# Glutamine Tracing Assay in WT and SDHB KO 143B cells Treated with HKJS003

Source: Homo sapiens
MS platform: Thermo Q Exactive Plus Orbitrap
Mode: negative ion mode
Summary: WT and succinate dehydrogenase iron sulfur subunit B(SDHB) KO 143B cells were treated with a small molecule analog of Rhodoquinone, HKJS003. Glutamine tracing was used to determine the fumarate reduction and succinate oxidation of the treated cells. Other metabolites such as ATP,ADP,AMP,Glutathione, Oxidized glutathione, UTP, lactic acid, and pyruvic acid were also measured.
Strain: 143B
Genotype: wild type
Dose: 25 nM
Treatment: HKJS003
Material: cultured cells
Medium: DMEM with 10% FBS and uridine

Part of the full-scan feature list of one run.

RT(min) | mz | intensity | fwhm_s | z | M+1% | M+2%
6.03 | 180.989 | 6.9e4 | 16 | - | - | -
6.03 | 211.134 | 6.2e4 | 13 | - | - | -
6.03 | 117.928 | 6.2e4 | 10 | - | - | -
6.05 | 189.040 | 2.1e5 | 19 | - | - | -
6.05 | 203.067 | 9.8e4 | 19 | - | - | -
6.08 | 141.066 | 1.1e5 | 63 | - | - | -
6.08 | 217.084 | 8.6e4 | 7 | - | - | -
6.08 | 141.055 | 6.2e4 | 6 | - | - | -
6.08 | 136.039 | 6.1e4 | 17 | - | - | -
6.08 | 241.072 | 5.6e4 | 4 | - | - | -
6.10 | 117.020 | 2.7e5 | 7 | - | - | -
6.10 | 116.042 | 5.6e4 | 9 | - | - | -
6.10 | 206.068 | 5.5e4 | 9 | - | - | -
6.13 | 212.057 | 1.4e5 | 35 | - | - | -
6.13 | 127.075 | 1.1e5 | 87 | - | - | -
6.13 | 122.024 | 1.1e5 | 287 | - | - | -
6.13 | 96.044 | 1.1e5 | 84 | - | - | -
6.13 | 113.060 | 1.0e5 | 56 | - | - | -
6.13 | 197.058 | 8.9e4 | 38 | - | - | -
6.13 | 180.041 | 8.0e4 | 14 | - | - | -
6.13 | 137.054 | 7.7e4 | 7 | - | - | -
6.13 | 78.958 | 7.4e4 | 14 | - | - | -
6.13 | 159.102 | 6.6e4 | 28 | - | - | -
6.13 | 217.109 | 5.7e4 | 6 | - | - | -
6.13 | 242.078 | 2.4e5 | 14 | 1 | 6 | -
6.15 | 194.939 | 1.0e5 | 45 | - | - | -
6.15 | 174.954 | 7.5e4 | 20 | - | - | -
6.15 | 135.944 | 6.5e4 | 10 | - | - | -
6.17 | 206.046 | 9.1e4 | 45 | - | - | -
6.17 | 214.109 | 7.9e4 | 17 | - | - | -
6.17 | 85.998 | 7.0e4 | 16 | - | - | -
6.17 | 103.998 | 7.0e4 | 38 | - | - | -
6.17 | 149.071 | 6.8e4 | 16 | - | - | -
6.17 | 252.090 | 5.6e4 | 13 | - | - | -
6.20 | 117.020 | 2.8e5 | 6 | - | - | -
6.20 | 172.070 | 1.6e5 | 69 | - | - | -
6.20 | 131.060 | 7.3e4 | 22 | - | - | -
6.20 | 204.913 | 6.8e4 | 33 | - | - | -
6.20 | 153.091 | 6.8e4 | 13 | - | - | -
6.20 | 137.986 | 6.4e4 | 19 | - | - | -
6.22 | 162.959 | 2.7e5 | 45 | - | - | -
6.25 | 180.033 | 1.7e5 | 19 | - | - | -
6.25 | 126.055 | 8.3e4 | 51 | - | - | -
6.25 | 188.939 | 7.3e4 | 26 | - | - | -
6.25 | 129.045 | 6.0e4 | 10 | - | - | -
6.25 | 217.084 | 5.6e4 | 6 | - | - | -
6.27 | 122.967 | 1.1e5 | 49 | - | - | -
6.27 | 121.003 | 7.6e4 | 20 | - | - | -
6.27 | 206.068 | 6.7e4 | 12 | - | - | -
6.27 | 242.069 | 6.4e4 | 9 | - | - | -
6.27 | 101.034 | 6.1e4 | 22 | - | - | -
6.28 | 281.116 | 7.8e4 | 26 | - | - | -
6.30 | 153.030 | 1.8e5 | 48 | - | - | -
6.30 | 228.932 | 1.3e5 | 36 | - | - | -
6.30 | 100.998 | 9.5e4 | 20 | - | - | -
6.30 | 106.048 | 9.2e4 | 20 | - | - | -
6.30 | 176.065 | 9.0e4 | 13 | - | - | -
6.30 | 134.054 | 7.6e4 | 26 | - | - | -
6.30 | 164.057 | 6.8e4 | 6 | - | - | -
6.30 | 140.034 | 6.1e4 | 20 | - | - | -
6.30 | 216.052 | 6.1e4 | 9 | - | - | -
6.30 | 192.052 | 5.8e4 | 12 | - | - | -
6.30 | 183.138 | 5.7e4 | 10 | - | - | -
6.32 | 173.118 | 8.6e4 | 73 | - | - | -
6.32 | 170.072 | 8.1e4 | 9 | - | - | -
6.32 | 214.109 | 7.8e4 | 7 | - | - | -
6.32 | 73.016 | 6.9e4 | 13 | - | - | -
6.32 | 215.057 | 6.4e4 | 20 | - | - | -
6.32 | 92.013 | 6.0e4 | 14 | - | - | -
6.32 | 211.134 | 5.8e4 | 10 | - | - | -
6.34 | 146.081 | 1.0e5 | 13 | - | - | -
6.34 | 180.957 | 9.1e4 | 19 | - | - | -
6.34 | 140.965 | 6.1e4 | 16 | - | - | -
6.37 | 117.020 | 2.6e5 | 9 | - | - | -
6.37 | 145.086 | 8.5e4 | 46 | - | - | -
6.37 | 180.989 | 6.4e4 | 13 | - | - | -
6.37 | 244.066 | 6.2e4 | 9 | - | - | -
6.37 | 206.163 | 5.9e4 | 7 | - | - | -
6.37 | 198.954 | 5.9e4 | 10 | - | - | -
6.39 | 108.044 | 1.4e5 | 165 | - | - | -
6.39 | 180.077 | 1.3e5 | 55 | - | - | -
6.39 | 137.071 | 1.0e5 | 40 | - | - | -
6.39 | 112.003 | 9.3e4 | 20 | - | - | -
6.39 | 124.059 | 9.1e4 | 10 | - | - | -
6.39 | 178.073 | 8.2e4 | 13 | - | - | -
6.39 | 129.030 | 7.9e4 | 25 | - | - | -
6.39 | 133.065 | 7.6e4 | 10 | - | - | -
6.39 | 140.071 | 7.2e4 | 13 | - | - | -
6.39 | 200.173 | 6.8e4 | 9 | - | - | -
6.39 | 189.089 | 6.4e4 | 14 | - | - | -
6.39 | 165.066 | 6.4e4 | 10 | - | - | -
6.39 | 87.019 | 6.3e4 | 16 | - | - | -
6.39 | 123.038 | 6.2e4 | 7 | - | - | -
6.42 | 155.070 | 7.0e4 | 32 | - | - | -
6.42 | 199.098 | 6.6e4 | 16 | - | - | -
6.42 | 139.975 | 6.5e4 | 12 | - | - | -
6.42 | 116.079 | 6.3e4 | 22 | - | - | -
6.44 | 256.085 | 7.4e4 | 89 | - | - | -
6.46 | 152.995 | 1.7e5 | 14 | - | - | -
6.46 | 99.044 | 7.8e4 | 46 | - | - | -
6.46 | 283.079 | 7.1e4 | 16 | - | - | -
6.49 | 117.020 | 3.9e5 | 12 | - | - | -
6.49 | 204.089 | 2.7e5 | 68 | - | - | -
6.49 | 255.100 | 1.9e5 | 12 | 1 | 6 | -
6.49 | 94.040 | 1.4e5 | 69 | - | - | -
6.49 | 264.101 | 1.2e5 | 12 | - | - | -
6.49 | 215.105 | 1.1e5 | 9 | - | - | -
6.49 | 253.121 | 9.9e4 | 6 | - | - | -
6.49 | 231.089 | 9.6e4 | 7 | - | - | -
6.49 | 239.069 | 9.6e4 | 7 | - | - | -
6.49 | 186.067 | 8.2e4 | 17 | - | - | -
6.49 | 143.045 | 8.2e4 | 9 | - | - | -
6.49 | 235.074 | 7.5e4 | 12 | - | - | -
6.49 | 123.067 | 7.3e4 | 19 | - | - | -
6.49 | 238.074 | 7.2e4 | 10 | - | - | -
6.49 | 221.068 | 6.9e4 | 9 | - | - | -
6.49 | 151.070 | 6.9e4 | 20 | - | - | -
6.49 | 233.068 | 6.4e4 | 9 | - | - | -
6.49 | 256.121 | 5.9e4 | 9 | - | - | -
6.49 | 254.116 | 5.8e4 | 10 | - | - | -
6.51 | 255.133 | 2.6e5 | 13 | - | - | -
6.51 | 119.035 | 1.2e5 | 29 | - | - | -
6.51 | 215.068 | 1.2e5 | 13 | - | - | -
6.51 | 201.049 | 1.2e5 | 16 | - | - | -
6.51 | 135.038 | 1.1e5 | 61 | - | - | -
6.51 | 121.059 | 1.0e5 | 43 | - | - | -
6.51 | 90.970 | 1.0e5 | 49 | - | - | -
6.51 | 290.037 | 7.8e4 | 14 | - | - | -
6.51 | 139.014 | 7.6e4 | 42 | - | - | -
6.51 | 192.077 | 7.6e4 | 23 | - | - | -
6.51 | 244.906 | 7.2e4 | 39 | - | - | -
6.51 | 279.100 | 6.3e4 | 49 | - | - | -
6.54 | 100.998 | 1.4e5 | 13 | - | - | -
6.54 | 84.019 | 1.3e5 | 53 | - | - | -
6.54 | 109.003 | 1.3e5 | 36 | - | - | -
6.54 | 220.084 | 1.2e5 | 7 | - | - | -
6.54 | 178.073 | 1.0e5 | 10 | - | - | -
6.54 | 207.088 | 1.0e5 | 10 | - | - | -
6.54 | 206.067 | 9.6e4 | 19 | - | - | -
6.54 | 180.041 | 9.6e4 | 12 | - | - | -
6.54 | 124.014 | 9.3e4 | 9 | - | - | -
6.54 | 137.071 | 7.9e4 | 14 | - | - | -
6.54 | 128.071 | 7.4e4 | 26 | - | - | -
6.56 | 187.098 | 1.2e5 | 92 | - | - | -
6.56 | 174.041 | 1.1e5 | 17 | - | - | -
6.56 | 134.972 | 7.3e4 | 16 | - | - | -
6.56 | 136.039 | 7.3e4 | 13 | - | - | -
6.56 | 216.053 | 6.7e4 | 9 | - | - | -
6.56 | 141.020 | 6.1e4 | 6 | - | - | -
6.56 | 280.096 | 6.1e4 | 42 | - | - | -
6.56 | 188.939 | 6.0e4 | 10 | - | - | -
6.58 | 152.001 | 7.3e4 | 9 | - | - | -
6.58 | 153.091 | 6.9e4 | 14 | - | - | -
6.61 | 154.947 | 3.6e5 | 78 | - | - | -
6.61 | 213.149 | 7.7e4 | 25 | - | - | -
6.61 | 139.975 | 6.3e4 | 12 | - | - | -
6.61 | 92.013 | 6.1e4 | 9 | - | - | -
6.61 | 240.871 | 6.0e4 | 27 | - | - | -
6.63 | 173.957 | 1.2e5 | 66 | - | - | -
6.63 | 136.014 | 1.1e5 | 29 | - | - | -
6.63 | 159.102 | 8.3e4 | 45 | - | - | -
6.63 | 125.071 | 7.7e4 | 22 | - | - | -
6.63 | 93.028 | 6.3e4 | 9 | - | - | -
6.66 | 282.085 | 1.6e5 | 16 | 1 | 8 | -
6.66 | 164.115 | 8.2e4 | 20 | - | - | -
6.66 | 174.954 | 6.8e4 | 10 | - | - | -
6.66 | 169.123 | 6.7e4 | 14 | - | - | -
6.70 | 228.089 | 3.6e5 | 11 | - | - | -
6.70 | 196.062 | 3.3e5 | 82 | - | - | -
6.70 | 133.059 | 3.1e5 | 84 | - | - | -
6.70 | 117.020 | 2.9e5 | 6 | - | - | -
6.70 | 239.105 | 2.4e5 | 10 | - | - | -
6.70 | 242.105 | 1.8e5 | 11 | - | - | -
6.70 | 115.029 | 1.7e5 | 30 | - | - | -
6.70 | 197.083 | 1.6e5 | 82 | - | - | -
6.70 | 252.101 | 1.6e5 | 10 | - | - | -
6.70 | 266.116 | 1.1e5 | 48 | - | - | -
6.70 | 181.051 | 1.0e5 | 13 | - | - | -
6.70 | 160.070 | 1.0e5 | 40 | - | - | -
6.70 | 282.111 | 1.0e5 | 11 | - | - | -
6.70 | 246.100 | 9.6e4 | 11 | - | - | -
6.70 | 294.111 | 8.9e4 | 30 | - | - | -
6.70 | 153.066 | 8.8e4 | 17 | - | - | -
6.70 | 87.019 | 8.6e4 | 6 | - | - | -
6.70 | 130.094 | 7.8e4 | 24 | - | - | -
6.70 | 131.060 | 7.5e4 | 12 | - | - | -
6.70 | 128.071 | 6.7e4 | 9 | - | - | -
6.70 | 221.104 | 6.2e4 | 4 | - | - | -
6.70 | 241.121 | 6.0e4 | 32 | - | - | -
6.73 | 241.084 | 1.8e5 | 49 | - | - | -
6.73 | 146.046 | 1.1e5 | 6 | - | - | -
6.73 | 189.089 | 9.6e4 | 10 | - | - | -
6.73 | 164.065 | 9.2e4 | 30 | - | - | -
6.73 | 107.060 | 8.2e4 | 6 | - | - | -
6.73 | 215.057 | 7.1e4 | 6 | - | - | -
6.73 | 198.954 | 6.3e4 | 7 | - | - | -
6.73 | 256.121 | 6.0e4 | 7 | - | - | -
6.73 | 263.105 | 5.8e4 | 29 | - | - | -
6.78 | 118.062 | 2.4e5 | 13 | - | - | -
6.78 | 240.100 | 9.3e4 | 11 | - | - | -
